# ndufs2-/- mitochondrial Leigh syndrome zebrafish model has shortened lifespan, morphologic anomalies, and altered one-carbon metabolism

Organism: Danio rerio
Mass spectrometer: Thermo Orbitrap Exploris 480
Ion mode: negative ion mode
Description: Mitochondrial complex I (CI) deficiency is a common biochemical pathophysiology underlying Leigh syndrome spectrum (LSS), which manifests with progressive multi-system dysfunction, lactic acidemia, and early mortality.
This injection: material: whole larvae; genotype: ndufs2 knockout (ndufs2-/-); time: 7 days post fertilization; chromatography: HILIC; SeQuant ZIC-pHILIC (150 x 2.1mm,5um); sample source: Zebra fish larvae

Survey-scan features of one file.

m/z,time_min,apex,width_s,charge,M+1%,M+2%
285.271,8.54,2.6e5,19,-,-,-
451.180,8.54,1.5e5,6,-,-,-
246.062,8.54,1.5e5,7,-,-,-
258.039,8.56,9.9e5,9,-,-,-
173.010,8.56,9.0e5,10,-,-,-
183.016,8.56,8.6e5,10,-,-,-
200.057,8.56,8.0e5,9,-,-,-
241.060,8.56,7.6e5,10,-,-,-
276.109,8.56,6.9e5,9,-,-,-
222.015,8.56,6.4e5,6,-,-,-
343.995,8.56,6.3e5,13,-,-,-
460.109,8.56,4.4e5,9,-,-,-
217.003,8.56,3.6e5,31,-,-,-
316.067,8.56,3.4e5,9,-,-,-
1047.160,8.56,2.9e5,14,-,-,-
323.079,8.56,2.4e5,9,-,-,-
396.116,8.56,2.1e5,9,-,-,-
595.222,8.56,1.8e5,7,-,-,-
387.118,8.56,1.6e5,7,-,-,-
313.081,8.58,2.0e6,9,1,11,9
239.078,8.58,2.0e6,6,-,-,-
300.050,8.58,1.5e6,16,1,10,-
204.052,8.58,1.3e6,9,-,-,-
438.127,8.58,9.1e5,7,-,-,-
276.122,8.58,8.8e5,9,-,-,-
454.101,8.58,4.2e5,7,-,-,-
189.041,8.58,3.8e5,19,-,-,-
217.990,8.58,3.5e5,11,-,-,-
573.240,8.58,3.1e5,6,-,-,-
476.083,8.58,2.6e5,9,-,-,-
340.998,8.58,1.7e5,7,-,-,-
589.214,8.58,1.6e5,6,-,-,-
156.067,8.58,1.6e5,19,-,-,-
303.014,8.61,6.9e5,10,-,-,-
231.136,8.61,5.6e5,9,-,-,-
211.040,8.61,3.5e5,10,-,-,-
258.099,8.61,3.3e5,9,-,-,-
253.050,8.61,3.2e5,9,-,-,-
960.232,8.61,2.6e5,6,-,-,-
318.987,8.61,2.5e5,7,-,-,-
215.033,8.61,2.4e5,13,-,-,-
196.098,8.61,2.1e5,7,-,-,-
237.989,8.61,2.1e5,11,-,-,-
212.963,8.61,1.8e5,9,-,-,-
551.258,8.61,1.7e5,6,-,-,-
238.040,8.61,1.5e5,16,-,-,-
207.051,8.61,1.4e5,51,-,-,-
114.020,8.63,1.3e6,4,-,-,-
469.121,8.63,1.0e6,6,-,-,-
334.008,8.63,9.4e5,6,-,-,-
213.125,8.63,4.4e5,9,-,-,-
233.078,8.63,4.0e5,9,-,-,-
485.095,8.63,3.8e5,7,-,-,-
237.056,8.63,3.6e5,10,-,-,-
455.125,8.63,2.3e5,6,-,-,-
349.982,8.63,1.9e5,6,-,-,-
380.977,8.63,1.8e5,6,-,-,-
135.945,8.63,1.6e5,11,-,-,-
279.097,8.63,1.6e5,9,-,-,-
312.026,8.65,1.4e6,7,-,-,-
118.051,8.65,1.4e6,17,-,-,-
222.062,8.65,9.5e5,11,-,-,-
365.003,8.65,8.0e5,6,-,-,-
372.047,8.65,5.1e5,6,-,-,-
248.984,8.65,4.4e5,9,-,-,-
191.056,8.65,3.9e5,10,-,-,-
250.059,8.65,3.8e5,10,-,-,-
253.010,8.65,3.2e5,9,-,-,-
1152.480,8.65,2.9e5,6,-,-,-
344.024,8.65,2.4e5,6,-,-,-
268.984,8.65,1.5e5,7,-,-,-
130.088,8.68,2.2e6,6,-,-,-
147.030,8.68,1.5e6,17,-,-,-
87.045,8.68,5.5e5,16,-,-,-
315.042,8.68,4.1e5,13,-,-,-
174.050,8.68,3.9e5,7,-,-,-
959.981,8.68,3.8e5,11,-,-,-
1152.279,8.68,3.3e5,23,-,-,-
174.032,8.68,3.3e5,7,-,-,-
174.049,8.68,2.9e5,6,-,-,-
174.033,8.68,2.2e5,14,-,-,-
174.051,8.68,1.9e5,13,-,-,-
174.027,8.68,1.8e5,10,-,-,-
508.144,8.68,1.5e5,6,-,-,-
486.162,8.70,1.7e6,7,-,-,-
175.038,8.70,1.6e6,10,1,10,-
174.044,8.70,1.3e6,10,-,-,-
115.004,8.70,1.0e6,14,-,-,-
174.046,8.70,9.0e5,9,-,-,-
1047.526,8.70,8.3e5,13,-,-,-
382.551,8.70,6.2e5,11,2,33,-
174.047,8.70,4.7e5,17,-,-,-
558.065,8.70,4.6e5,13,-,-,-
1047.617,8.70,4.0e5,16,-,-,-
1047.708,8.70,3.9e5,11,-,-,-
171.005,8.70,3.7e5,9,-,-,-
349.089,8.70,3.5e5,6,-,-,-
404.025,8.70,3.4e5,6,-,-,-
96.009,8.70,3.1e5,50,-,-,-
226.778,8.70,2.6e5,10,-,-,-
171.041,8.70,1.8e5,17,-,-,-
250.973,8.73,1.8e6,7,-,-,-
351.048,8.73,1.4e6,10,-,-,-
219.979,8.73,1.3e6,9,-,-,-
593.079,8.73,1.1e6,7,-,-,-
562.084,8.73,9.9e5,10,-,-,-
804.115,8.73,5.1e5,4,-,-,-
766.110,8.73,4.4e5,11,1,28,-
226.777,8.73,3.3e5,13,-,-,-
411.069,8.73,3.2e5,9,-,-,-
152.996,8.73,1.9e5,11,-,-,-
158.926,8.75,1.5e6,4,-,-,-
654.083,8.75,1.3e6,11,1,13,-
385.077,8.75,1.3e6,14,1,15,-
773.121,8.75,7.9e5,9,-,-,-
614.144,8.75,7.2e5,6,-,-,-
311.978,8.75,6.8e5,13,-,-,-
913.647,8.75,5.4e5,7,-,-,-
1152.579,8.75,4.0e5,10,-,-,-
271.985,8.75,4.0e5,7,-,-,-
298.024,8.75,3.6e5,16,-,-,-
843.639,8.75,3.0e5,6,-,-,-
209.031,8.75,2.4e5,26,-,-,-
1125.185,8.75,2.3e5,6,-,-,-
130.062,8.75,2.3e5,11,-,-,-
389.291,8.75,2.2e5,34,-,-,-
393.095,8.75,2.1e5,9,-,-,-
164.036,8.75,1.5e5,16,-,-,-
501.032,8.77,2.0e6,9,-,-,-
323.029,8.77,1.5e6,10,1,10,-
211.026,8.77,1.5e6,10,-,-,-
443.047,8.77,1.3e6,13,1,12,-
247.985,8.77,1.3e6,13,-,-,-
948.656,8.77,1.2e6,7,1,16,-
422.062,8.77,1.0e6,9,-,-,-
865.119,8.77,8.8e5,10,1,16,-
200.948,8.77,6.8e5,9,-,-,-
984.157,8.77,6.7e5,9,-,-,-
403.054,8.77,6.6e5,6,-,-,-
1054.675,8.77,6.3e5,7,2,153,-
670.057,8.77,6.0e5,10,-,-,-
459.021,8.77,5.9e5,11,-,-,-
1159.692,8.77,5.7e5,7,2,100,-
960.064,8.77,5.7e5,16,-,-,-
300.084,8.77,5.4e5,10,-,-,-
614.090,8.77,5.3e5,7,-,-,-
881.094,8.77,4.6e5,9,-,-,-
1124.684,8.77,4.6e5,6,-,-,-
949.157,8.77,4.2e5,6,-,-,-
1019.165,8.77,4.2e5,7,2,93,-
825.127,8.77,3.5e5,7,-,-,-
959.647,8.77,3.5e5,16,2,72,-
102.971,8.77,3.3e5,11,-,-,-
261.029,8.77,2.9e5,9,-,-,-
93.683,8.77,2.6e5,6,-,-,-
1092.130,8.77,2.4e5,10,-,-,-
596.114,8.77,2.3e5,9,-,-,-
523.013,8.77,2.3e5,10,-,-,-
511.120,8.77,2.1e5,6,-,-,-
198.959,8.77,1.9e5,11,-,-,-
80.964,8.77,1.8e5,19,-,-,-
186.041,8.77,1.4e5,6,-,-,-
261.110,8.80,8.4e5,11,1,21,-
251.024,8.80,6.4e5,7,-,-,-
1076.156,8.80,5.5e5,9,-,-,-
288.006,8.80,4.7e5,13,-,-,-
327.951,8.80,4.0e5,11,-,-,-
168.991,8.80,3.6e5,6,-,-,-
243.028,8.80,3.2e5,14,-,-,-
292.020,8.80,2.3e5,13,-,-,-
356.993,8.80,2.3e5,13,-,-,-
481.032,8.80,2.1e5,11,-,-,-
307.997,8.80,1.7e5,7,-,-,-
299.260,8.80,1.6e5,96,-,-,-
173.046,8.80,1.5e5,12,-,-,-
298.248,8.80,1.4e5,29,-,-,-
281.046,8.82,1.6e6,12,-,-,-
333.060,8.82,1.1e6,10,1,13,-
354.994,8.82,5.5e5,9,-,-,-
432.097,8.82,4.5e5,7,-,-,-
1028.148,8.82,2.9e5,13,-,-,-
243.099,8.82,2.5e5,10,-,-,-
268.050,8.82,2.4e5,6,-,-,-
318.981,8.82,2.4e5,17,-,-,-
247.040,8.82,1.9e5,6,-,-,-
1152.782,8.82,1.5e5,11,-,-,-
322.045,8.84,9.5e5,16,-,-,-
352.997,8.84,8.6e5,11,-,-,-
817.112,8.84,5.6e5,9,-,-,-
248.078,8.84,5.4e5,9,-,-,-
606.057,8.84,3.9e5,12,-,-,-
207.051,8.84,2.1e5,36,-,-,-
233.014,8.84,1.9e5,10,-,-,-
194.013,8.84,1.8e5,17,-,-,-
149.010,8.84,1.6e5,30,-,-,-
262.094,8.84,1.5e5,23,-,-,-
168.991,8.87,1.6e6,7,-,-,-
344.039,8.87,1.5e6,9,-,-,-
203.068,8.87,1.3e6,10,-,-,-
202.036,8.87,9.2e5,10,-,-,-
274.141,8.87,4.3e5,13,-,-,-
196.023,8.87,3.6e5,9,-,-,-
1152.179,8.87,3.4e5,30,-,-,-
769.113,8.87,3.1e5,7,-,-,-
260.126,8.87,2.8e5,9,-,-,-
179.015,8.87,2.8e5,36,-,-,-
380.027,8.87,2.6e5,9,-,-,-
110.036,8.87,2.6e5,14,-,-,-
960.232,8.87,2.6e5,10,-,-,-
1152.380,8.87,2.4e5,11,-,-,-
166.055,8.87,1.6e5,47,-,-,-
219.051,8.87,1.5e5,54,-,-,-
273.073,8.87,1.4e5,13,-,-,-
224.024,8.89,1.6e6,10,-,-,-
181.015,8.89,1.5e6,11,-,-,-
558.077,8.89,1.0e6,9,1,15,-
628.057,8.89,5.8e5,9,-,-,-
348.001,8.89,4.8e5,16,-,-,-
839.094,8.89,4.5e5,9,-,-,-
348.038,8.89,2.4e5,10,-,-,-
260.089,8.89,1.8e5,33,-,-,-
369.022,8.89,1.7e5,9,-,-,-
174.947,8.92,1.6e6,6,-,-,-
519.042,8.92,1.2e6,6,-,-,-
193.036,8.92,8.0e5,14,-,-,-
329.988,8.92,6.8e5,9,-,-,-
235.076,8.92,6.6e5,10,-,-,-
85.030,8.92,6.1e5,11,-,-,-
342.071,8.92,4.2e5,10,-,-,-
252.019,8.92,3.7e5,11,-,-,-
345.962,8.92,2.8e5,7,-,-,-
362.086,8.92,2.7e5,13,-,-,-
243.043,8.92,2.4e5,6,-,-,-
257.240,8.92,2.3e5,20,-,-,-
254.035,8.92,2.2e5,9,-,-,-
644.031,8.92,1.9e5,10,-,-,-
213.186,8.92,1.7e5,37,-,-,-
170.997,8.92,1.6e5,24,-,-,-
656.054,8.92,1.5e5,6,-,-,-
272.018,8.94,8.5e5,7,-,-,-
266.968,8.94,6.6e5,7,-,-,-
319.038,8.94,6.4e5,7,-,-,-
427.965,8.94,5.1e5,11,-,-,-
525.942,8.94,3.9e5,10,-,-,-
388.066,8.94,3.8e5,9,-,-,-
231.028,8.94,3.6e5,9,-,-,-
617.019,8.94,3.3e5,6,-,-,-
505.119,8.94,3.3e5,10,-,-,-
726.035,8.94,3.3e5,7,-,-,-
488.147,8.94,3.0e5,21,-,-,-
246.074,8.94,2.8e5,11,-,-,-
443.939,8.94,2.5e5,11,-,-,-
199.171,8.94,2.2e5,57,-,-,-
959.981,8.94,1.9e5,19,3,142,-
467.000,8.94,1.7e5,7,-,-,-
229.012,8.97,2.1e6,11,-,-,-
405.983,8.97,1.9e6,10,-,-,-
178.973,8.97,1.6e6,6,-,-,-
445.018,8.97,1.4e6,10,1,14,-
399.047,8.97,1.4e6,11,-,-,-
118.051,8.97,1.2e6,52,-,-,-
99.009,8.97,1.1e6,13,-,-,-
237.989,8.97,1.1e6,11,-,-,-
177.041,8.97,1.0e6,23,-,-,-
402.996,8.97,8.4e5,7,-,-,-
268.984,8.97,6.0e5,11,-,-,-
237.008,8.97,2.7e5,9,-,-,-
285.271,8.97,2.5e5,7,-,-,-
214.997,8.97,2.4e5,6,-,-,-
304.010,8.97,1.6e5,9,-,-,-
238.982,8.97,1.5e5,16,-,-,-
166.015,8.99,1.1e6,10,-,-,-
190.018,8.99,9.9e5,13,-,-,-
209.013,8.99,6.7e5,14,-,-,-
173.010,8.99,6.3e5,10,-,-,-
326.990,8.99,6.3e5,11,-,-,-
132.947,8.99,5.8e5,14,-,-,-
206.032,8.99,5.5e5,10,-,-,-
390.901,8.99,5.3e5,9,-,-,-
178.941,8.99,4.8e5,10,-,-,-
287.996,8.99,4.5e5,10,-,-,-
122.025,8.99,4.0e5,13,-,-,-
1047.252,8.99,3.6e5,11,-,-,-
503.960,8.99,3.2e5,10,-,-,-
134.944,8.99,2.5e5,11,-,-,-
108.021,8.99,2.0e5,13,-,-,-
294.928,8.99,1.9e5,6,-,-,-
157.051,8.99,1.8e5,31,-,-,-
512.824,9.01,1.9e6,9,-,-,-
158.926,9.01,1.4e6,11,-,-,-
254.914,9.01,1.4e6,20,-,-,-
232.903,9.01,1.0e6,16,-,-,-
412.883,9.01,8.8e5,14,-,-,-
198.918,9.01,8.7e5,19,-,-,-
189.052,9.01,7.4e5,9,-,-,-
330.880,9.01,7.3e5,13,-,-,-
162.042,9.01,5.3e5,11,-,-,-
327.095,9.01,5.2e5,11,-,-,-
398.887,9.01,4.6e5,7,-,-,-
436.829,9.01,4.5e5,14,-,-,-
527.906,9.01,4.2e5,11,-,-,-
316.870,9.01,4.1e5,10,-,-,-
301.152,9.01,3.9e5,9,-,-,-
1047.434,9.01,3.8e5,23,-,-,-
325.185,9.01,3.5e5,23,-,-,-
296.895,9.01,3.1e5,14,-,-,-
202.073,9.01,3.0e5,21,-,-,-
318.095,9.01,2.7e5,13,-,-,-
192.024,9.01,2.2e5,23,-,-,-
141.020,9.01,1.9e5,10,-,-,-
127.004,9.01,1.8e5,16,-,-,-
404.054,9.01,1.8e5,9,-,-,-
541.916,9.01,1.7e5,10,-,-,-
425.072,9.01,1.6e5,10,-,-,-
427.020,9.01,1.5e5,10,-,-,-
267.030,9.01,1.5e5,13,-,-,-
130.088,9.04,2.2e6,14,-,-,-
314.906,9.04,1.7e6,14,-,-,-
334.880,9.04,1.3e6,16,-,-,-
182.013,9.04,1.1e6,9,-,-,-
96.971,9.04,7.5e5,11,-,-,-
236.903,9.04,7.3e5,19,-,-,-
227.998,9.04,6.9e5,13,-,-,-
300.851,9.04,4.2e5,9,-,-,-
428.857,9.04,4.1e5,14,-,-,-
135.945,9.04,3.8e5,10,-,-,-
1047.708,9.04,3.5e5,10,-,-,-
610.801,9.04,3.2e5,9,-,-,-
202.874,9.04,3.1e5,10,-,-,-
311.169,9.04,2.5e5,20,-,-,-
353.012,9.04,2.2e5,7,-,-,-
191.998,9.04,2.1e5,11,-,-,-
203.020,9.04,1.9e5,19,-,-,-
524.000,9.04,1.9e5,9,-,-,-
412.870,9.04,1.8e5,10,-,-,-
452.803,9.04,1.8e5,14,-,-,-
1152.580,9.04,1.8e5,10,-,-,-
534.806,9.04,1.7e5,13,-,-,-
400.050,9.04,1.6e5,13,-,-,-
197.895,9.04,1.6e5,19,-,-,-
286.105,9.04,1.6e5,16,-,-,-
308.058,9.04,1.6e5,21,-,-,-
510.860,9.04,1.4e5,11,-,-,-
140.918,9.06,1.4e6,13,-,-,-
238.895,9.06,6.8e5,10,-,-,-
253.087,9.06,4.3e5,9,-,-,-
239.024,9.06,4.1e5,11,-,-,-
177.034,9.06,2.7e5,11,-,-,-
318.862,9.06,2.7e5,9,-,-,-
244.015,9.06,1.9e5,11,-,-,-
548.816,9.06,1.7e5,19,-,-,-
196.895,9.08,1.2e6,19,-,-,-
172.026,9.08,5.5e5,13,-,-,-
122.907,9.08,4.5e5,13,-,-,-
225.056,9.08,2.1e5,11,-,-,-
286.069,9.08,1.9e5,10,-,-,-
160.026,9.08,1.9e5,16,-,-,-
141.020,9.08,1.7e5,24,-,-,-
241.181,9.08,1.4e5,31,-,-,-
363.125,9.08,1.4e5,11,-,-,-
130.088,9.11,2.1e6,21,-,-,-
265.148,9.11,1.1e6,24,1,14,-
185.010,9.11,6.6e5,11,-,-,-
182.010,9.11,1.7e5,16,-,-,-
271.105,9.11,1.6e5,11,-,-,-
360.142,9.11,1.5e5,16,-,-,-
439.097,9.13,1.7e6,11,1,18,10
289.116,9.13,1.0e6,10,-,-,-
240.019,9.13,8.0e5,9,-,-,-
291.030,9.13,4.5e5,13,-,-,-
261.039,9.13,3.3e5,9,-,-,-
622.071,9.13,3.2e5,13,-,-,-
445.159,9.13,2.9e5,10,-,-,-
314.881,9.13,2.2e5,21,-,-,-
763.193,9.13,2.0e5,17,-,-,-
532.842,9.13,1.8e5,16,-,-,-
197.013,9.13,1.8e5,17,-,-,-
120.013,9.13,1.7e5,11,-,-,-
292.062,9.13,1.6e5,14,-,-,-
387.093,9.13,1.6e5,11,-,-,-
267.009,9.13,1.4e5,6,-,-,-
103.004,9.15,2.2e6,10,-,-,-
261.073,9.15,1.2e6,7,-,-,-
261.008,9.15,1.1e6,11,1,13,-
390.039,9.15,4.4e5,10,-,-,-
336.888,9.15,3.7e5,19,-,-,-
241.060,9.15,2.8e5,20,-,-,-
434.865,9.15,2.2e5,21,-,-,-
302.100,9.15,2.1e5,10,-,-,-
450.839,9.15,2.0e5,19,-,-,-
380.946,9.15,2.0e5,10,-,-,-
352.862,9.15,2.0e5,23,-,-,-
389.061,9.15,1.9e5,20,-,-,-
364.986,9.15,1.9e5,10,-,-,-
127.052,9.15,1.7e5,19,-,-,-
318.878,9.15,1.6e5,29,-,-,-
183.007,9.18,8.3e5,9,-,-,-
378.982,9.18,7.5e5,13,-,-,-
415.148,9.18,6.6e5,10,1,18,-
519.053,9.18,6.3e5,10,1,17,-
